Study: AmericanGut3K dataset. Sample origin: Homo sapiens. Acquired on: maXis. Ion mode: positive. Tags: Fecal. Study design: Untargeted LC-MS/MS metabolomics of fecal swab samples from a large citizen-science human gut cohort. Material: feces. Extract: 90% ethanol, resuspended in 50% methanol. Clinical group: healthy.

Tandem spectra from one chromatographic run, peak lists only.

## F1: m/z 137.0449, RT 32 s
87.0968[30]
113.0378[130]
122.0442[93]
125.0463[25]
128.0460[23]
134.9988[46]
137.0461[999]

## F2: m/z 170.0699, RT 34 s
79.0502[68]
89.0554[58]
95.0309[93]
113.0336[140]
125.9601[47]
126.0416[65]
148.0589[107]
166.0164[98]
170.0693[999]

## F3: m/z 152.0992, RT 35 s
89.0585[999]
101.0795[42]
107.0673[67]
122.0404[71]
133.0836[179]
147.0307[55]
152.1026[65]

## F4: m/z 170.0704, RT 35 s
110.0535[26]
125.0567[49]
125.9643[35]
127.9745[38]
134.0406[27]
134.0855[34]
148.0551[40]
151.9691[33]
152.1007[125]
153.1025[34]
163.0228[56]
170.0700[999]

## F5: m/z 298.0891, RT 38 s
83.0864[135]
95.0898[111]
97.0650[88]
116.0746[91]
136.0747[101]
145.0766[122]
165.0538[169]
166.0704[159]
167.0892[88]
177.0902[101]
209.1233[105]
212.0661[88]
226.0639[108]
240.1191[95]
266.9197[98]
281.1119[101]
293.0015[95]
298.0915[999]

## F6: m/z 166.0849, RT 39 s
84.0800[44]
84.9586[53]
86.0967[40]
87.0423[46]
107.0506[82]
120.0428[68]
120.0805[999]
121.0821[88]
122.0213[40]
131.0483[44]
149.0585[44]
162.0083[62]
166.0860[361]

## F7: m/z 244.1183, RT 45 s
81.0335[356]
82.0647[424]
110.9929[452]
112.0848[780]
114.1031[383]
120.0798[671]
130.0947[452]
136.0736[410]
151.8748[342]
166.0867[999]
173.0548[424]
186.1088[848]
194.0078[438]
196.0956[479]
207.0697[424]
208.1078[383]
209.0247[424]
241.1210[369]

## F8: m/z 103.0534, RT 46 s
77.0380[120]
95.0479[218]
103.0529[999]

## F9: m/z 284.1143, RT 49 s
84.9595[320]
86.0945[360]
120.0813[426]
126.0887[333]
137.0433[373]
138.0866[320]
152.0738[533]
166.0630[346]
167.0354[453]
171.1613[333]
176.0487[413]
182.0792[320]
184.0629[320]
221.1499[360]
241.1456[320]
247.7827[999]
248.8624[320]
258.9820[413]

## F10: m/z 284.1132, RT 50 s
110.0730[86]
121.0829[102]
150.0684[131]
177.1159[109]
182.0798[102]
194.0780[220]
196.1329[86]
197.1035[115]
205.1056[89]
216.0633[86]
234.0636[102]
241.0842[137]
256.8942[105]
265.2478[83]
270.9964[83]
274.9445[96]
282.1252[99]
284.1124[999]

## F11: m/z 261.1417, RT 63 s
84.0445[211]
86.0943[201]
132.1038[191]
135.0475[156]
147.0119[96]
151.0727[96]
197.1273[472]
216.0874[86]
216.1542[96]
219.0006[105]
221.0487[89]
223.0022[96]
224.0533[86]
224.1285[96]
242.1529[153]
243.1345[999]
244.1273[255]
245.0079[112]

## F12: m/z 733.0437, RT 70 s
160.0795[247]
185.0380[247]
193.0951[330]
244.0983[299]
273.0000[360]
301.9992[268]
308.9422[340]
385.4607[278]
386.0198[999]
393.9967[258]
422.4406[412]
450.4417[412]
614.8713[484]
622.0279[917]
623.0181[536]
636.8040[288]
644.0032[288]
645.0040[247]

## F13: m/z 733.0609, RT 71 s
131.0000[396]
149.0122[666]
169.0265[412]
251.0850[412]
329.9483[380]
353.9669[428]
355.7981[523]
376.7551[523]
377.0080[380]
386.0287[380]
394.1204[460]
603.0226[380]
615.0440[412]
616.6182[571]
622.0282[967]
624.8398[507]
641.0372[634]
644.0026[999]

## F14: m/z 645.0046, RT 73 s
160.0757[233]
257.9858[320]
280.7862[291]
321.1568[242]
372.9088[310]
425.8892[252]
440.8691[233]
470.8769[233]
476.0644[213]
480.9037[262]
499.4428[242]
533.9131[242]
563.0376[213]
603.0253[242]
622.0214[213]
640.4967[262]
643.2467[999]
645.0101[824]

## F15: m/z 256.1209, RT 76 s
187.0054[76]
191.0542[64]
210.1131[149]
237.0058[87]
237.2723[82]
239.1077[76]
256.1182[999]

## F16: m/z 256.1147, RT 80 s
84.9593[126]
110.0659[82]
124.9912[75]
126.0575[324]
133.0849[69]
195.0624[63]
201.0152[107]
204.1574[113]
210.1169[204]
213.9247[122]
219.0500[60]
219.2072[66]
231.9325[69]
236.0762[60]
256.1183[999]

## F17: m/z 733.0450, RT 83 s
130.9963[160]
269.9995[229]
277.9735[160]
303.1389[173]
332.7408[264]
365.0922[305]
377.0214[742]
379.0186[173]
423.0375[160]
457.1233[173]
482.8835[222]
502.0006[201]
524.7549[201]
567.7836[222]
602.0103[270]
622.0280[999]
637.9686[166]
644.0092[791]

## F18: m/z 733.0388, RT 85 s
131.0018[166]
143.0720[128]
146.0781[200]
267.0635[147]
377.0126[209]
423.0467[162]
464.0459[128]
478.9864[162]
552.9502[138]
562.0785[138]
596.9575[157]
602.0231[285]
622.0334[542]
625.0399[157]
641.0231[247]
644.0090[999]
650.5043[138]
676.0665[143]

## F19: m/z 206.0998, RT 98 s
113.0232[44]
130.0657[64]
142.0660[40]
143.0733[54]
144.0783[208]
146.0594[698]
147.0621[90]
159.0918[112]
160.0764[42]
188.0323[55]
188.0706[999]
189.0784[142]

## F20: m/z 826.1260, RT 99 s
174.0877[79]
188.0665[125]
191.9553[65]
203.1148[91]
205.1011[170]
313.0284[72]
331.9536[125]
399.4657[67]
408.9642[91]
462.1628[65]
492.4577[94]
569.9855[74]
620.0154[65]
622.0314[999]
678.5718[82]
712.0238[74]
745.1745[67]
748.0642[91]

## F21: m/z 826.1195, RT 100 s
144.0771[59]
188.0718[139]
205.0942[104]
290.9419[63]
331.0483[66]
415.8761[72]
432.8855[61]
495.2351[66]
508.3246[66]
535.6015[74]
540.0061[78]
566.9827[59]
621.9757[123]
622.0268[999]
623.0295[143]
623.3274[61]
644.0223[61]
808.0662[63]

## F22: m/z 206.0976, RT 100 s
118.0654[134]
132.0808[41]
144.0792[105]
146.0584[402]
147.0370[40]
159.0909[134]
170.0627[51]
188.0708[999]

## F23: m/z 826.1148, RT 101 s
188.0723[135]
205.0556[40]
205.0958[526]
206.1003[78]
212.8080[42]
358.1195[45]
413.9722[40]
437.9887[50]
477.9816[60]
540.0056[83]
622.0297[999]
623.0289[196]

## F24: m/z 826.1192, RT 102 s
188.0671[224]
204.9776[55]
205.0958[280]
393.9657[80]
436.2727[62]
457.9640[41]
468.4809[52]
476.0027[71]
477.9867[67]
558.0135[64]
606.9376[49]
609.1443[42]
621.9675[61]
622.0331[999]
622.9188[42]
623.0271[220]
711.0964[41]

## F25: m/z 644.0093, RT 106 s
149.0649[81]
231.0967[49]
236.1023[42]
257.0829[89]
271.9279[55]
330.1001[61]
340.1335[42]
353.0935[53]
386.1510[62]
441.0103[55]
444.7448[47]
489.8241[57]
553.2073[47]
576.9749[44]
612.4985[49]
641.3082[44]
642.2427[47]
644.0080[999]

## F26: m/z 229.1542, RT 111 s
86.0950[363]
101.0600[43]
111.1146[47]
116.0703[999]
117.0763[47]
125.0613[72]
169.0789[40]
181.9520[83]
186.9539[67]
229.1560[956]

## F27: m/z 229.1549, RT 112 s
86.0962[778]
110.0683[41]
113.1082[52]
116.0693[999]
117.0752[44]
167.0647[45]
182.0526[43]
185.0674[53]
186.0642[85]
229.1555[695]

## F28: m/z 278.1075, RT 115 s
86.0030[92]
88.0402[97]
135.0242[113]
149.0210[176]
163.0285[109]
176.9284[101]
187.9368[105]
195.1028[168]
211.8952[130]
218.1021[134]
223.0881[143]
233.0080[113]
239.1366[122]
249.0321[113]
255.9470[97]
259.0909[97]
270.1559[126]
276.1134[999]

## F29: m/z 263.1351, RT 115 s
261.1295[999]
263.1353[266]

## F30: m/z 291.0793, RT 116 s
84.0813[47]
97.0706[40]
177.0401[42]
207.0515[46]
221.0143[42]
221.0721[42]
222.0231[75]
226.9749[42]
227.0227[51]
231.0835[38]
233.0674[62]
239.0810[57]
244.0614[38]
251.0827[60]
265.0899[111]
289.0880[535]
289.1721[67]
291.0811[999]

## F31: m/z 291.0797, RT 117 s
109.0633[66]
132.0868[57]
133.0134[129]
148.0617[55]
158.9250[59]
187.9775[57]
205.0177[81]
220.9617[63]
221.0706[66]
240.0831[61]
247.0977[59]
249.0354[81]
250.1299[155]
253.1299[70]
263.0160[59]
265.0991[83]
289.0928[739]
291.0791[999]

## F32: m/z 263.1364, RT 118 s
261.1311[999]
263.1353[307]

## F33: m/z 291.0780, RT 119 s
86.0958[42]
124.0873[73]
177.0439[98]
178.9986[140]
189.1213[42]
195.0518[85]
203.0644[58]
204.0062[73]
221.0724[85]
222.0967[52]
232.0887[49]
233.0720[46]
246.1314[42]
249.0382[69]
251.0821[42]
265.0939[141]
274.8897[43]
289.0879[999]

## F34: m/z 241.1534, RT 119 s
89.0587[999]
90.0621[480]
91.0624[43]
107.0680[49]
133.0846[586]
134.0893[717]
135.0920[117]
151.0960[69]
152.0987[97]
177.1091[69]
178.1131[189]
195.1192[40]
196.1275[52]
239.1497[147]
241.1550[63]

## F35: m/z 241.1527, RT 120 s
89.0585[999]
90.0623[634]
91.0625[134]
107.0714[69]
108.0332[69]
133.0852[616]
134.0887[773]
135.0758[67]
148.0545[103]
151.0923[92]
152.1091[123]
177.1129[139]
178.1122[128]
200.9959[67]
216.9982[74]
222.0979[64]
223.1478[69]
234.0444[67]

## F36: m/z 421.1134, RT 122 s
119.0507[84]
175.0866[89]
176.0724[89]
209.1310[108]
216.1100[84]
244.8461[89]
274.9965[100]
292.1204[86]
332.0728[84]
378.0260[113]
386.0182[86]
386.1166[113]
410.1672[97]
414.6581[89]
419.1029[159]
419.2001[113]
419.2486[127]
421.1094[999]

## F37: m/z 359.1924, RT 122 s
84.0477[86]
117.0540[118]
150.0242[81]
197.1270[81]
204.0168[81]
229.0673[73]
238.0800[78]
245.1068[78]
265.9432[76]
267.1853[83]
269.0912[73]
271.2187[91]
295.1764[113]
313.1896[159]
314.1847[93]
329.1352[115]
346.7898[81]
359.1916[999]

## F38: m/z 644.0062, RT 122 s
166.0926[98]
171.0722[92]
214.1307[88]
222.0735[85]
225.0397[75]
244.1295[85]
265.0308[98]
300.1756[79]
346.1252[92]
368.9750[108]
469.0541[88]
473.5249[85]
513.3262[88]
542.0097[82]
578.1190[88]
640.7357[108]
642.2980[105]
644.0101[999]

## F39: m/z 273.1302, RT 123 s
84.0782[701]
86.0962[595]
97.9912[595]
112.0528[680]
126.0523[999]
144.0768[744]
166.9316[680]
175.1096[553]
180.0749[638]
181.9138[446]
223.1328[468]
227.0654[489]
228.9252[383]
239.1259[574]
248.9649[489]
254.1068[510]
266.1539[404]
268.0071[425]

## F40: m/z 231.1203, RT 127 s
84.0794[45]
86.0975[47]
87.1005[47]
90.0563[46]
129.0998[32]
133.0461[68]
134.0793[28]
150.0616[29]
151.1145[42]
160.9519[28]
164.0700[38]
168.9960[38]
177.0506[42]
194.1222[38]
223.0808[54]
231.1196[999]

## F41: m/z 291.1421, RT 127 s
84.0483[104]
84.0814[97]
144.1084[110]
147.0674[104]
186.1243[88]
189.0549[101]
189.1284[84]
191.9741[107]
203.1386[101]
205.1031[104]
227.1979[94]
229.1962[156]
237.0363[110]
239.0173[88]
239.0811[94]
248.1279[120]
278.0791[91]
291.1416[999]

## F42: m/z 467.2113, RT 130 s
201.0590[48]
211.0293[48]
250.0287[52]
289.1300[57]
295.0946[131]
305.1547[143]
306.1172[63]
341.0979[57]
377.0272[49]
384.1227[52]
400.1884[79]
428.8392[54]
445.0443[52]
448.6930[49]
452.8339[57]
464.2381[51]
465.1353[527]
467.2112[999]

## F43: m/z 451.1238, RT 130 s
132.1039[110]
141.1036[102]
143.1152[85]
172.0723[124]
208.1345[87]
238.0453[85]
259.0156[99]
291.0976[313]
293.1700[99]
305.1439[90]
328.1187[104]
347.2076[121]
348.2110[124]
363.2121[87]
393.1344[104]
435.1998[127]
449.1346[135]
451.1204[999]

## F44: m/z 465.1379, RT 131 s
116.0704[40]
120.0791[85]
143.0353[42]
166.0886[40]
205.1980[42]
239.0846[45]
255.0370[34]
283.1769[115]
288.1353[36]
305.1602[59]
319.1162[35]
349.0555[41]
383.2808[46]
416.6518[34]
462.2195[90]
463.1421[62]
463.2027[67]
465.1353[999]

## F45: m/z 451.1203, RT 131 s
120.0753[49]
123.0532[59]
130.0669[65]
133.1008[49]
147.1108[53]
172.0722[87]
186.1352[59]
216.0973[63]
230.0985[48]
237.1214[53]
270.1335[56]
291.0974[408]
333.1816[54]
375.2004[60]
401.0947[59]
406.0887[51]
449.1773[70]
451.1260[999]

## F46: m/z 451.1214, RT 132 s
97.0252[58]
130.0657[179]
131.0651[69]
153.9550[60]
172.0734[87]
193.0936[60]
203.1076[62]
274.0922[64]
291.0979[228]
331.1727[168]
333.1085[104]
412.1829[81]
416.1744[62]
418.9193[67]
431.1769[62]
435.1640[95]
437.1997[71]
451.1252[999]

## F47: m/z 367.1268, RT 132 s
86.0801[62]
116.0725[66]
120.0824[95]
123.1131[72]
136.0924[70]
182.0787[94]
189.0433[119]
207.0513[215]
225.0676[167]
233.0696[64]
245.0766[129]
251.0808[193]
277.0997[152]
295.1000[116]
321.1233[999]
322.1240[129]
323.0733[68]
365.1792[167]

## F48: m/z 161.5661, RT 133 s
100.9925[42]
113.0335[53]
116.9096[57]
119.0004[150]
122.0321[57]
126.0433[514]
128.0383[55]
132.0059[50]
139.0515[999]
143.0436[53]
143.9530[52]
145.0158[186]
148.0575[339]

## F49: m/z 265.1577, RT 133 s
110.0715[76]
116.0709[81]
120.0566[126]
120.0793[999]
121.0845[67]
127.0664[84]
132.0775[104]
132.1042[76]
133.0874[73]
169.0609[67]
171.0136[73]
183.0776[81]
193.0618[101]
198.1238[76]
210.1527[76]
217.0970[157]
219.1493[174]
265.1558[418]

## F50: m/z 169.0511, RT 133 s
89.0622[110]
98.9620[91]
109.1042[130]
116.9658[113]
122.0423[107]
125.0243[104]
126.0477[292]
130.0053[78]
139.0524[298]
145.0143[88]
146.0227[84]
146.9124[71]
147.0345[282]
148.0538[143]
148.9859[78]
151.0355[78]
155.0438[107]
169.0520[999]

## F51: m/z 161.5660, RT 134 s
91.0243[107]
112.0286[74]
119.0019[67]
122.0391[106]
126.0449[460]
135.0521[124]
139.0515[999]
140.0540[54]
145.0176[200]
148.0566[797]
149.0552[63]

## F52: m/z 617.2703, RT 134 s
233.0692[83]
245.9368[122]
247.9310[122]
251.0807[95]
267.9400[85]
287.9467[102]
329.9576[81]
331.9530[87]
335.1005[999]
336.1061[143]
351.9592[86]
393.9703[168]
413.9763[107]
455.9836[109]
475.9919[134]
477.9889[110]
540.0059[249]
558.0156[113]

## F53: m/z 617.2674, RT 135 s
243.9386[310]
245.9371[329]
246.9222[304]
247.9322[267]
267.9395[246]
269.9391[423]
287.9443[434]
289.9442[238]
290.9276[235]
331.9553[299]
335.1000[999]
373.9624[271]
393.9704[446]
413.9753[240]
475.9926[441]
477.9868[400]
540.0079[793]
558.0168[406]

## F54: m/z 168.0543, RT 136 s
84.9586[27]
100.0255[26]
113.0357[36]
116.0294[20]
117.0237[16]
117.0393[27]
126.0416[67]
130.0447[16]
133.0340[25]
135.0508[26]
139.0522[150]
146.0413[55]
148.0565[82]
150.9953[25]
155.0473[37]
159.0314[15]
163.0269[57]
168.0550[999]

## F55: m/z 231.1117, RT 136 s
102.0545[74]
115.0586[96]
130.0661[96]
143.0709[151]
146.0630[65]
146.0979[64]
154.0641[139]
157.0916[87]
158.0965[999]
159.0977[208]
168.0818[268]
169.0768[81]
188.0681[293]
213.1009[49]
214.0613[55]
214.0870[361]
215.0853[57]
231.1103[560]

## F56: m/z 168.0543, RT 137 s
84.9594[32]
95.0470[33]
100.0235[33]
114.9700[27]
116.9593[26]
122.0430[68]
124.9907[26]
126.0449[33]
139.0509[196]
142.0664[28]
146.0459[40]
148.0562[181]
155.0472[28]
156.0449[38]
162.0080[26]
163.0121[28]
163.0275[30]
168.0543[999]

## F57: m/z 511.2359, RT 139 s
349.1821[125]
350.1883[42]
493.2192[26]
509.1642[618]
511.2354[999]

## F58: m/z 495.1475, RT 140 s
87.0566[55]
101.0570[43]
139.0891[40]
158.1025[53]
192.0691[40]
231.1117[40]
265.1125[53]
281.1131[49]
337.0861[39]
371.7110[77]
375.2013[245]
425.7567[39]
434.2348[37]
479.2188[73]
485.5149[64]
493.1647[100]
493.2306[49]
495.1483[999]

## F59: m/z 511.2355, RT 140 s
120.0809[44]
243.1274[54]
283.1207[66]
349.1866[165]
509.1639[999]
511.2381[545]

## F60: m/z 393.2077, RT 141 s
103.0730[114]
120.0852[140]
132.0776[118]
140.0704[285]
166.0950[136]
197.1704[114]
260.1072[118]
272.0959[171]
274.1396[131]
305.1597[276]
312.2133[118]
328.9985[140]
329.2189[180]
336.0881[131]
386.6812[118]
391.1650[180]
391.1869[158]
393.2113[999]
